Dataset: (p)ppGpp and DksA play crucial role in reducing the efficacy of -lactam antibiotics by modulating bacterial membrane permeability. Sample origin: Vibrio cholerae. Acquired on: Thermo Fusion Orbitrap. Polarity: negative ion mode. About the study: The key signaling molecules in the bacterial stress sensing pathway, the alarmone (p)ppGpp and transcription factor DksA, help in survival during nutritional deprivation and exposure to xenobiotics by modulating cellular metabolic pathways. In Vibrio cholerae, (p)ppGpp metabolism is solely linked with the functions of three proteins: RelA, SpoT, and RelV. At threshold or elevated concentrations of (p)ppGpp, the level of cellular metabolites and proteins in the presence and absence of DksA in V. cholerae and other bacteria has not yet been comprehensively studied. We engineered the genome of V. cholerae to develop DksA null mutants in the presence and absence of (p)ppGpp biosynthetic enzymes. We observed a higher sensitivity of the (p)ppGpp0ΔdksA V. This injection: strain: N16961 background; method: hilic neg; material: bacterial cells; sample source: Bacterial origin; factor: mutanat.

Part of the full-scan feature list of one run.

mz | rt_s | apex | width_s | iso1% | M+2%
452.8936 | 524 | 4.8e3 | 28 | - | -
110.8991 | 526 | 3.2e4 | 7 | - | -
442.8258 | 526 | 7.8e3 | 122 | - | -
474.8833 | 528 | 1.2e4 | 197 | - | -
123.0279 | 528 | 7.7e3 | 90 | - | -
232.8374 | 529 | 7.4e3 | 110 | - | -
376.9449 | 529 | 6.8e3 | 202 | - | -
468.8678 | 529 | 5.8e3 | 147 | - | -
482.7609 | 531 | 4.8e3 | 41 | - | -
272.8381 | 533 | 6.6e3 | 333 | - | -
384.7839 | 533 | 5.9e3 | 144 | - | -
215.0328 | 533 | 5.4e3 | 51 | - | -
232.9755 | 535 | 8.7e3 | 136 | - | -
346.8460 | 535 | 7.2e3 | 310 | - | -
125.8997 | 535 | 5.0e3 | 32 | - | -
320.8042 | 535 | 5.0e3 | 44 | - | -
108.9018 | 536 | 5.0e4 | 41 | - | -
572.8605 | 536 | 1.1e4 | 35 | - | -
254.8907 | 536 | 6.7e3 | 402 | - | -
339.2001 | 536 | 5.5e3 | 232 | - | -
154.9750 | 536 | 4.9e3 | 41 | - | -
148.0515 | 538 | 6.3e3 | 57 | - | -
128.9594 | 538 | 6.1e3 | 344 | - | -
344.8487 | 540 | 8.9e3 | 462 | - | -
221.0667 | 540 | 5.7e3 | 473 | - | -
112.0402 | 540 | 5.2e3 | 92 | - | -
322.8014 | 540 | 5.0e3 | 101 | - | -
134.0358 | 542 | 5.3e3 | 64 | - | -
286.8068 | 542 | 4.8e3 | 34 | - | -
328.8174 | 543 | 1.2e4 | 289 | - | -
404.8123 | 543 | 6.4e3 | 115 | - | -
162.9398 | 543 | 5.5e3 | 356 | - | -
428.8568 | 545 | 7.6e3 | 159 | - | -
550.7954 | 545 | 5.3e3 | 44 | - | -
584.7924 | 545 | 5.0e3 | 30 | - | -
330.8797 | 547 | 9.9e3 | 152 | - | -
418.3258 | 547 | 8.5e3 | 149 | - | -
526.7689 | 547 | 7.2e3 | 271 | - | -
530.8499 | 547 | 5.9e3 | 294 | - | -
352.2131 | 547 | 5.1e3 | 96 | - | -
178.8429 | 551 | 1.5e4 | 292 | - | -
646.7932 | 551 | 7.3e3 | 105 | - | -
140.0352 | 551 | 5.5e3 | 248 | - | -
124.0515 | 551 | 4.9e3 | 96 | - | -
170.9021 | 552 | 1.1e4 | 170 | - | -
173.1182 | 552 | 5.3e3 | 113 | - | -
134.0471 | 554 | 3.4e4 | 44 | - | -
338.7755 | 554 | 5.3e3 | 37 | - | -
548.8159 | 556 | 1.1e4 | 319 | - | -
608.8378 | 556 | 4.8e3 | 23 | - | -
312.8487 | 558 | 6.3e3 | 191 | - | -
574.8397 | 558 | 5.1e3 | 21 | - | -
246.8716 | 559 | 8.3e3 | 48 | - | -
506.8054 | 559 | 6.1e3 | 135 | - | -
326.1878 | 559 | 5.5e3 | 301 | - | -
406.9495 | 559 | 4.8e3 | 16 | - | -
119.9468 | 559 | 4.8e3 | 105 | - | -
311.1689 | 561 | 3.2e4 | 383 | - | -
330.8147 | 561 | 9.2e3 | 174 | - | -
476.8626 | 561 | 5.1e3 | 99 | - | -
654.8638 | 561 | 5.1e3 | 34 | - | -
89.0242 | 563 | 5.2e4 | 19 | - | -
180.8400 | 568 | 8.1e3 | 37 | - | -
588.8082 | 568 | 5.0e3 | 11 | - | -
564.8472 | 570 | 5.7e3 | 44 | - | -
132.0566 | 570 | 5.2e3 | 128 | - | -
125.8995 | 570 | 5.1e3 | 53 | - | -
247.1705 | 572 | 1.6e4 | 385 | - | -
466.8702 | 572 | 9.7e3 | 277 | - | -
372.8127 | 572 | 5.9e3 | 119 | - | -
171.1026 | 574 | 3.4e4 | 51 | - | -
83.0249 | 574 | 3.1e4 | 58 | - | -
299.0026 | 574 | 5.5e3 | 32 | - | -
416.8989 | 574 | 5.4e3 | 58 | - | -
588.7511 | 574 | 5.3e3 | 69 | - | -
134.8945 | 575 | 3.3e4 | 470 | - | -
325.1845 | 575 | 2.3e4 | 296 | - | -
306.8353 | 575 | 8.8e3 | 87 | - | -
408.7710 | 577 | 6.6e3 | 62 | - | -
127.0763 | 577 | 6.4e3 | 163 | - | -
130.9571 | 577 | 5.2e3 | 221 | - | -
147.0297 | 577 | 4.9e3 | 46 | - | -
120.0565 | 579 | 5.4e3 | 126 | - | -
134.0471 | 581 | 3.4e4 | 12 | - | -
354.8594 | 582 | 1.3e4 | 200 | - | -
334.8384 | 582 | 9.3e3 | 275 | - | -
248.8688 | 582 | 4.9e3 | 142 | - | -
406.9495 | 584 | 5.0e3 | 60 | - | -
522.7793 | 584 | 4.8e3 | 57 | - | -
89.0242 | 586 | 5.5e4 | 27 | - | -
108.9018 | 586 | 5.2e4 | 50 | - | -
141.0920 | 586 | 5.8e3 | 105 | - | -
177.0920 | 586 | 5.2e3 | 275 | - | -
296.9013 | 588 | 1.2e4 | 723 | - | -
154.9472 | 588 | 5.3e3 | 97 | - | -
338.7754 | 588 | 5.2e3 | 106 | - | -
418.7239 | 590 | 5.0e3 | 32 | - | -
510.8600 | 590 | 5.0e3 | 32 | - | -
265.1481 | 591 | 6.6e3 | 418 | - | -
108.0205 | 591 | 5.1e3 | 87 | - | -
